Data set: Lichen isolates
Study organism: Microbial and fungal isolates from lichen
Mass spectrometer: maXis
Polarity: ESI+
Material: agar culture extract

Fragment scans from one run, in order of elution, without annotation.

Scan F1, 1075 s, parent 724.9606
117.146(0.172);120.967(0.336);121.099(0.176);151.145(0.202);164.009(1.000);168.990(0.202);176.995(0.199);198.973(0.206);204.148(0.195);237.220(0.294);237.981(0.210);330.276(0.176);341.290(0.176);381.213(0.183);427.224(0.191);435.188(0.191);445.236(0.248);495.264(0.191);508.803(0.199);533.331(0.183);561.491(0.347);562.490(0.191);563.504(0.260);583.477(0.210);584.472(0.271);681.437(0.179);682.455(0.309);685.441(0.782);686.452(0.359);720.457(0.183);721.470(0.599);722.462(0.252);722.513(0.450);723.012(0.240);723.119(0.202);723.459(0.225)

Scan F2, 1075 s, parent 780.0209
90.034(0.726);173.078(0.961);184.074(0.862);194.972(0.980);226.967(0.843);252.130(1.000);276.951(0.862);299.281(0.726);313.267(0.804);359.305(0.765);378.116(0.745);441.302(0.686);495.242(0.745);498.364(0.843);511.278(0.627);525.294(0.667);527.315(0.882);575.492(0.706);694.017(0.980);696.420(0.726);713.850(0.823);719.901(0.686);720.444(0.549);748.386(0.726)

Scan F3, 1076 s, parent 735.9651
132.984(0.678);161.136(0.746);168.965(0.678);189.003(0.661);249.804(0.661);306.978(0.593);425.968(0.627);427.226(0.797);447.152(0.695);455.339(0.610);456.316(0.678);462.337(0.627);473.120(0.729);473.354(0.983);504.186(0.644);526.822(0.763);591.531(0.475);618.322(0.661);623.582(0.746);678.428(0.814);731.538(0.915);732.518(0.831);733.428(1.000);733.514(0.831);733.578(0.746);734.361(0.593)

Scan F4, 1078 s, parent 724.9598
120.966(0.288);124.943(0.125);149.134(0.188);164.009(1.000);174.997(0.125);176.989(0.122);185.988(0.177);193.187(0.125);217.101(0.131);223.117(0.122);237.223(0.157);294.943(0.140);309.161(0.134);340.196(0.122);384.246(0.125);393.293(0.128);414.205(0.128);431.217(0.217);456.330(0.125);538.011(0.142);561.485(0.228);562.492(0.282);564.497(0.160);583.476(0.154);590.550(0.128);642.678(0.134);681.438(0.134);683.452(0.137);685.440(0.399);710.809(0.148);720.453(0.177);721.467(0.459);721.511(0.541);722.472(0.350);722.511(0.342);723.235(0.154)

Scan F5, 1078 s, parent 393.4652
79.104(0.982);135.119(0.709);149.020(0.745);154.082(0.764);173.999(0.800);201.799(1.000);202.240(0.727);207.099(0.764);263.119(0.727);314.054(0.637);329.243(0.818);335.672(0.782);354.753(0.927)

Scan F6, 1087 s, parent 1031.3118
81.887(0.691);226.951(0.882);227.177(0.529);330.261(0.588);347.181(0.544);359.871(0.515);374.306(0.779);389.910(0.632);461.097(0.529);465.216(0.574);479.229(0.662);492.420(0.588);497.200(0.515);500.938(0.603);515.832(0.706);536.479(1.000);562.493(0.515);570.063(0.574);677.484(0.471);679.527(0.647);681.442(0.544);703.494(0.574);720.461(0.794);721.449(0.897);787.479(0.485);818.483(0.574);831.570(0.544);851.826(0.559);866.429(0.515);872.595(0.676);921.558(0.515);928.930(0.559);946.030(0.515);956.111(0.588);1009.544(0.882);1017.519(0.515)

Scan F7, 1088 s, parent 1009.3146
170.104(0.215);185.166(0.312);201.122(0.251);213.157(0.316);215.135(0.231);229.120(0.482);245.185(0.352);328.187(1.000);338.233(0.457);356.247(0.336);360.217(0.433);382.242(0.304);412.205(0.259);427.257(0.437);437.300(0.279);441.275(0.413);441.335(0.292);455.312(0.441);456.306(0.365);459.277(0.251);475.256(0.215);540.341(0.227);540.410(0.223);550.389(0.251);554.344(0.275);569.399(0.271);582.410(0.247);583.424(0.300);667.477(0.304);669.434(0.227);671.446(0.502);672.440(0.275);721.456(0.223);746.461(0.227);751.492(0.251);766.488(0.247)

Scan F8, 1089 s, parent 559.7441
173.077(0.651);174.090(0.746);211.147(0.619);299.267(0.746);300.107(0.762);317.128(0.587);339.986(0.888);371.241(0.603);373.210(0.619);472.333(0.682);513.373(0.619);541.379(0.698);557.427(1.000)

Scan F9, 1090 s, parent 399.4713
132.993(0.470);156.140(0.460);159.116(0.380);171.121(0.370);172.064(0.460);183.139(0.350);198.979(0.380);202.090(0.500);222.069(0.380);231.140(0.370);243.227(0.390);264.058(0.360);276.028(0.550);283.261(0.360);300.863(0.440);301.147(0.300);309.286(0.420);316.169(0.420);325.194(0.490);337.167(0.300);357.140(0.360);363.052(0.350);369.212(0.370);379.324(0.530);381.351(0.380);397.252(0.420);397.325(1.000)

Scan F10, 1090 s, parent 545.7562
149.129(0.666);173.081(0.870);200.985(0.648);216.032(0.833);221.769(0.666);224.194(0.703);226.823(0.981);254.151(0.777);267.009(0.740);284.908(0.648);342.349(0.833);364.190(0.833);385.354(0.722);394.331(0.722);399.215(0.814);400.678(0.907);417.238(1.000);468.772(0.796);476.854(0.685);487.290(0.648);500.093(0.944);507.206(0.740);524.901(0.685);528.563(0.666);529.465(0.574);534.784(0.963);543.266(0.703);543.326(0.963);543.384(0.870);543.443(0.481)

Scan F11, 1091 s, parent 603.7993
173.078(0.696);310.853(0.296);319.222(0.352);327.300(0.480);347.204(0.328);348.180(0.328);368.062(0.296);374.291(0.304);429.013(0.328);430.304(0.376);451.222(0.336);513.278(0.336);518.317(0.280);538.971(0.304);545.359(0.344);557.084(0.368);557.409(1.000);557.498(0.344);576.419(0.312);579.902(0.288);585.786(0.352);593.487(0.400);593.778(0.320);601.511(0.224);601.542(0.672)

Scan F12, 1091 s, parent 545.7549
173.076(0.469);217.101(0.469);229.112(0.481);242.177(0.544);294.171(0.494);297.181(0.469);332.076(0.481);346.279(0.367);354.951(0.456);392.180(0.608);399.216(1.000);411.342(0.456);463.189(0.456);466.974(0.443);486.237(0.494);494.304(0.469);517.262(0.608);530.019(0.570);543.288(0.342)

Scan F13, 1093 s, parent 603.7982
173.074(0.821);226.949(0.476);264.978(0.559);273.146(0.595);282.057(0.452);338.909(0.536);351.246(0.452);406.285(0.417);425.472(0.428);429.321(0.405);488.271(0.536);503.226(0.571);527.293(0.441);557.395(0.369);560.457(0.417);569.243(0.464);587.497(0.452);589.500(0.417);600.342(0.536);600.732(0.464);601.432(1.000);601.564(0.405)

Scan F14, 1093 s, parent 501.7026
88.043(0.500);91.957(0.778);109.102(0.597);113.992(0.639);123.122(0.750);185.045(0.486);185.164(0.528);197.092(0.597);212.204(0.583);254.242(0.625);338.261(0.486);343.374(0.528);345.797(0.681);374.142(0.514);375.243(0.583);386.234(0.556);394.861(0.653);443.181(0.806);449.352(0.695);455.140(0.611);457.312(0.500);459.365(0.611);486.435(0.625);494.140(0.778);498.386(0.709);499.293(1.000);499.325(0.500);499.382(0.542);499.764(0.611)

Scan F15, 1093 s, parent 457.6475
53.064(0.455);166.086(0.500);193.840(0.534);200.095(0.466);264.191(0.602);389.294(0.420);430.151(0.466);437.420(0.477);455.311(1.000);455.444(0.477)

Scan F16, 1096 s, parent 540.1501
97.098(0.593);125.139(0.568);161.988(0.642);175.785(0.494);202.962(0.605);222.006(0.568);273.064(0.580);282.281(0.543);313.123(0.506);320.207(0.593);328.200(0.568);340.195(0.555);356.106(0.506);382.731(0.827);401.259(0.531);422.207(0.506);429.163(0.543);456.199(0.605);479.286(0.555);482.279(0.741);483.204(0.790);483.919(0.519);485.221(0.568);497.181(0.555);497.210(0.506);503.453(0.593);510.271(0.555);511.202(1.000);531.311(0.580);532.281(0.568);537.955(0.580)

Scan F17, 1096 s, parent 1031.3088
95.968(0.462);127.828(0.475);201.183(0.628);227.177(0.500);245.193(0.795);327.242(0.500);330.193(0.539);338.231(0.539);339.227(0.500);341.236(0.462);342.209(0.539);357.237(0.500);431.295(0.487);442.278(0.487);443.302(0.462);451.251(0.500);460.273(0.539);470.334(0.680);481.252(0.577);557.375(0.680);583.409(0.462);590.379(0.462);641.390(0.539);689.488(0.462);707.445(0.500);770.516(0.564);800.595(0.462);857.550(0.590);994.197(0.564);1025.704(0.628);1026.418(0.526);1026.688(0.872);1027.686(1.000);1028.677(0.949);1028.872(0.667);1029.692(0.859)

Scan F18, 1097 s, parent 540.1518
83.941(0.628);86.102(0.546);121.105(0.523);192.198(0.477);199.181(0.512);207.913(0.593);233.111(0.663);240.073(0.488);245.181(0.558);267.146(0.488);269.110(0.639);284.129(0.895);314.106(0.500);314.236(0.535);336.160(0.535);353.191(0.639);356.109(0.605);358.133(0.558);365.102(0.581);366.130(0.535);368.158(0.570);371.195(0.663);372.154(0.546);373.130(0.605);373.714(0.651);386.185(0.814);426.226(1.000);426.281(0.488);468.204(0.488);469.193(0.616);479.238(0.477);483.208(0.581);498.196(0.535);503.682(0.605);510.209(0.477);520.548(0.500)

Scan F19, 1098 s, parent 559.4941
141.091(0.774);194.112(0.951);217.104(0.629);283.148(0.564);372.105(0.613);376.813(0.613);390.154(0.807);419.208(0.838);435.379(0.693);441.332(0.564);483.206(0.597);487.186(0.597);492.488(1.000);499.293(0.597);539.817(0.936);540.312(0.678);540.788(0.629);541.501(0.645);547.695(0.662);551.422(0.580);556.385(0.920);557.470(0.693)

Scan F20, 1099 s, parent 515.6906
154.157(0.419);166.088(0.558);180.111(0.454);183.117(0.419);199.173(0.430);201.129(0.512);207.113(0.465);214.191(0.500);215.100(1.000);237.148(0.570);268.236(0.593);276.157(0.768);297.284(0.535);302.878(0.524);327.253(0.488);328.249(0.547);339.235(0.721);340.225(0.477);340.277(0.605);352.717(0.535);369.308(0.558);376.659(0.465);383.868(0.652);419.347(0.582);427.222(0.524);427.305(0.442);441.286(0.488);441.336(0.524);441.802(0.686);462.817(0.675);468.308(0.524);469.329(0.524);474.377(0.465);497.423(0.454);512.855(0.524);513.294(0.640)

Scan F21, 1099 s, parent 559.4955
132.052(0.964);195.153(0.714);243.821(0.750);276.951(0.732);300.079(0.714);301.146(0.803);305.175(0.678);315.879(0.714);319.123(0.750);320.197(0.964);340.776(0.678);341.250(1.000);402.033(0.750);460.667(1.000);488.324(0.803);490.335(0.750);495.947(0.714);508.449(0.732);515.599(0.803);526.348(0.803);539.835(0.803);540.304(0.696);544.357(0.911);544.584(0.964);546.527(0.982);555.818(0.786);556.606(0.678);556.789(0.821);557.808(0.714)

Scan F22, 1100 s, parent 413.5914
147.114(0.547);197.008(0.593);211.167(0.578);291.192(0.797);301.160(0.750);330.038(0.547);347.961(0.719);349.178(0.547);372.201(0.656);388.796(0.687);392.314(0.640);396.341(0.672);402.006(0.640);410.830(0.640);411.311(1.000)

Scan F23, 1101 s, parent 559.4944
173.076(0.600);208.979(0.520);209.036(0.480);213.074(0.520);217.016(0.533);219.026(0.613);266.993(0.573);290.806(0.493);304.918(0.573);335.767(0.933);337.808(0.733);347.372(0.573);356.064(0.573);386.653(0.680);425.772(0.707);429.261(0.560);445.392(0.573);454.071(0.587);464.188(0.507);493.230(0.800);499.983(0.467);501.390(1.000);501.711(0.560);514.375(0.467);517.616(0.507);539.808(0.493);540.797(0.667);541.399(0.467);541.446(0.680);557.323(0.413);557.367(0.507);557.428(0.680)

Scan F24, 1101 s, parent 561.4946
118.116(0.065);130.063(0.048);200.078(0.060);207.185(0.057);217.107(0.056);219.217(0.055);237.221(0.056);250.182(0.059);261.157(0.052);270.274(0.047);281.013(0.065);282.270(0.055);297.734(0.074);308.221(0.048);309.326(0.060);310.313(0.055);359.656(0.056);384.118(0.065);393.206(0.048);395.264(0.056);399.349(0.048);406.980(0.053);471.327(0.061);481.363(0.053);485.216(0.047);495.371(0.068);505.493(0.051);558.500(0.106);559.132(1.000);559.271(0.065);559.384(0.432);559.479(0.056);559.942(0.063)

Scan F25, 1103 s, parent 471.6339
195.879(0.520);273.252(0.532);295.145(0.455);381.300(0.584);415.745(0.558);417.223(0.520);425.321(0.494);426.923(0.506);427.305(0.714);428.285(0.572);436.387(0.390);468.304(0.468);468.963(0.572);469.205(0.481);469.306(0.468);469.356(1.000)

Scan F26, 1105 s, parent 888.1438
229.149(0.735);335.275(0.735);379.216(0.632);387.275(0.618);388.274(0.721);406.282(0.706);408.300(0.662);409.320(0.721);456.309(0.765);458.973(0.853);471.293(0.971);484.362(0.632);485.247(0.750);501.301(0.618);502.415(0.589);505.372(0.574);505.475(0.912);506.352(0.559);537.481(0.662);545.351(0.765);549.480(0.647);561.499(0.618);588.545(0.662);677.549(1.000);723.474(0.662);724.496(0.868);725.518(0.559);726.474(0.692);736.494(0.721);742.728(0.765);748.448(0.603);801.442(0.544);861.916(0.677);869.456(0.544);874.256(0.632);885.813(0.794)

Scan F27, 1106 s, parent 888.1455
198.116(0.476);217.098(0.512);257.121(0.524);259.170(0.451);300.152(0.671);302.207(0.549);370.283(0.464);408.325(0.488);409.326(0.451);428.267(0.598);441.295(0.585);443.202(0.464);446.925(0.439);451.238(0.451);455.278(0.500);455.310(1.000);456.933(0.476);469.285(0.451);471.320(0.451);497.307(0.610);499.195(0.476);505.304(0.634);506.445(0.488);561.488(0.500);598.446(0.464);698.475(0.744);715.712(0.451);721.461(0.476);724.482(0.744);727.532(0.500);733.601(0.476);739.427(0.537);749.503(0.451);780.050(0.512);844.444(0.524);885.867(0.524)

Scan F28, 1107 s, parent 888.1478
134.105(0.488);220.172(0.488);225.203(0.790);235.059(0.488);250.175(0.453);261.169(0.511);306.667(0.453);407.319(0.535);408.308(0.488);443.306(0.453);453.260(1.000);455.449(0.488);457.289(0.477);460.153(0.465);468.087(0.453);472.255(0.593);501.424(0.907);505.422(0.581);506.251(0.488);515.525(0.558);547.199(0.523);553.871(0.628);555.863(0.547);561.490(0.709);571.061(0.465);583.477(0.430);716.269(0.442);720.447(0.744);721.450(0.721);723.690(0.581);850.641(0.511);853.074(0.628);878.104(0.523);885.599(0.442);885.800(0.674);886.573(0.581)

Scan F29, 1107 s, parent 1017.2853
185.163(0.374);199.179(0.322);200.173(0.269);209.188(0.269);227.174(0.848);229.118(0.292);245.218(0.339);281.224(0.339);297.215(0.316);310.182(0.357);313.143(0.368);328.181(0.403);338.244(0.292);356.245(0.977);357.308(0.585);369.062(0.281);380.207(0.281);409.249(0.333);412.201(0.298);413.272(0.310);423.254(0.333);441.264(1.000);451.323(0.275);455.277(0.275);469.332(0.714);471.272(0.374);522.355(0.287);525.290(0.345);526.366(0.310);554.368(0.380);564.391(0.292);565.390(0.304);632.061(0.333);686.452(0.310);695.484(0.403);1013.679(0.363)

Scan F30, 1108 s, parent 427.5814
147.031(0.572);173.083(0.586);211.928(0.643);217.126(0.586);226.002(0.572);233.110(0.814);300.937(0.814);322.075(0.614);352.846(0.557);363.066(0.557);366.371(0.457);387.281(0.557);397.469(0.514);416.806(1.000);421.994(0.772);422.054(0.614);424.876(0.557);425.208(0.543);425.290(0.572);425.405(0.857)

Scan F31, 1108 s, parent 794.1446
165.112(0.069);173.031(0.087);178.124(0.069);185.158(0.109);191.167(0.075);192.140(0.181);206.152(0.122);208.167(0.075);220.168(0.094);221.178(0.189);222.180(0.142);236.159(0.134);248.162(0.146);249.168(0.157);250.176(0.471);251.180(0.154);254.250(0.077);255.932(0.080);266.173(0.275);275.822(0.070);308.265(0.084);365.151(0.067);381.162(0.067);396.672(0.099);405.991(0.067);406.301(0.070);407.282(0.085);407.325(0.124);408.308(1.000);409.312(0.161);551.653(0.074);667.417(0.070);707.451(0.069);758.713(0.067);791.729(0.092);792.579(0.085)

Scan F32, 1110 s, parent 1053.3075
183.138(0.482);204.176(0.295);213.163(0.316);218.145(0.518);282.240(0.403);316.224(0.388);422.242(0.288);429.234(0.295);461.424(0.309);502.310(0.468);505.418(0.295);553.373(0.316);554.319(0.338);563.194(0.324);597.379(0.295);663.587(0.503);677.501(0.295);703.408(0.626);704.389(0.295);723.202(0.367);727.467(0.309);755.383(0.309);779.531(0.338);866.438(0.331);888.561(0.367);954.638(0.352);959.945(0.288);984.456(0.288);1030.633(0.540);1031.667(0.345);1034.602(1.000);1034.658(0.468);1035.537(0.302);1035.630(0.568);1049.650(0.309);1050.642(0.367)

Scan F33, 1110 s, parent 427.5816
114.012(0.933);145.100(0.717);151.078(0.950);156.036(0.933);163.106(0.867);173.075(0.883);193.029(0.683);214.009(0.700);225.225(0.700);253.150(0.600);274.248(0.833);292.064(1.000);311.293(0.816);336.096(0.633);342.260(0.667);346.125(0.667);372.229(0.600);410.283(0.633);411.255(0.783);412.143(0.700);425.922(0.850)

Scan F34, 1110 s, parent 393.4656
107.964(0.720);112.991(0.534);149.018(0.653);156.180(0.547);156.978(0.680);173.120(0.520);175.146(0.520);184.984(0.573);196.126(0.573);238.214(0.640);249.102(0.720);331.181(1.000);349.192(0.427);379.931(0.573);391.178(0.467);391.312(0.547)

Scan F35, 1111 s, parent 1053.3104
185.157(0.524);206.202(0.488);229.118(0.500);325.131(0.536);328.188(0.571);370.259(0.476);443.275(0.571);460.228(0.524);469.268(0.619);471.311(0.488);483.343(0.607);527.295(0.500);527.395(0.500);530.351(0.488);533.283(0.631);535.472(0.500);539.878(0.548);561.269(0.500);563.492(0.500);568.419(0.643);631.560(0.500);651.566(0.548);664.433(0.583);715.392(0.738);720.502(0.500);724.459(0.822);725.473(0.560);887.576(0.691);940.618(0.548);1030.635(0.655);1034.616(1.000);1035.626(0.774);1037.604(0.536);1049.604(0.571);1050.610(0.679);1050.687(0.548)

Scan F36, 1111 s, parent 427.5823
142.980(0.627);202.887(0.716);207.224(0.522);227.125(0.552);235.195(0.537);281.238(0.552);292.285(0.656);294.828(0.836);334.180(0.627);340.117(0.597);345.070(0.627);367.340(0.582);369.298(0.642);388.044(0.567);402.817(0.895);425.269(1.000)

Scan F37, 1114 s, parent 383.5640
95.087(0.564);111.120(0.718);125.131(0.577);133.109(0.564);137.129(1.000);139.906(0.577);143.141(0.564);145.047(0.602);145.921(0.487);149.094(0.808);159.118(0.949);160.116(0.526);200.987(0.679);207.210(0.615);213.107(0.590);220.877(0.538);260.846(0.564);304.700(0.500);311.258(0.628);313.216(0.500);318.310(0.500);325.278(0.666);334.285(0.590);345.232(0.590);351.893(0.679);356.239(0.602);358.715(0.526);365.032(0.551);367.342(0.526);368.293(0.564);371.063(0.615);372.935(0.577);375.283(0.590);375.881(0.731);381.231(0.538)

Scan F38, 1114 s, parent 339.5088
149.133(0.613);171.104(0.629);209.075(0.806);214.122(0.823);221.117(0.677);239.160(0.677);255.250(0.742);283.059(0.710);329.808(0.565);337.206(0.823);337.333(1.000)

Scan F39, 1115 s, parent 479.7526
137.129(0.296);141.021(0.308);146.992(0.367);154.056(0.284);163.151(0.243);181.067(0.302);183.210(0.278);194.124(0.320);225.140(0.379);229.138(0.260);249.183(0.248);299.269(0.302);321.218(0.331);321.329(0.586);322.329(0.391);335.181(0.248);350.152(0.308);350.316(0.243);408.302(0.326);419.344(0.248);422.366(0.580);423.376(0.379);424.157(0.260);439.125(0.248);441.297(1.000);442.140(0.248);442.320(0.254);459.775(0.326);461.430(0.740);461.757(0.254);462.236(0.314);462.436(0.710);463.173(0.260);463.429(0.284);477.319(0.450);477.435(0.361)

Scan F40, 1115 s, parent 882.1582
165.012(0.185);168.186(0.203);173.041(0.225);217.103(1.000);220.115(0.167);249.080(0.198);277.115(0.194);282.938(0.189);370.270(0.203);373.139(0.176);387.280(0.306);408.294(0.167);409.336(0.189);438.816(0.180);442.295(0.203);450.361(0.185);451.244(0.230);455.299(0.176);459.413(0.185);467.384(0.212);467.551(0.234);470.345(0.203);532.993(0.180);698.467(0.176);715.356(0.194);720.441(0.180);725.541(0.351);726.557(0.189);746.455(0.176);775.634(0.207);818.724(0.194);821.676(0.221);867.473(0.225);879.776(0.171);879.829(0.189);880.605(0.180)
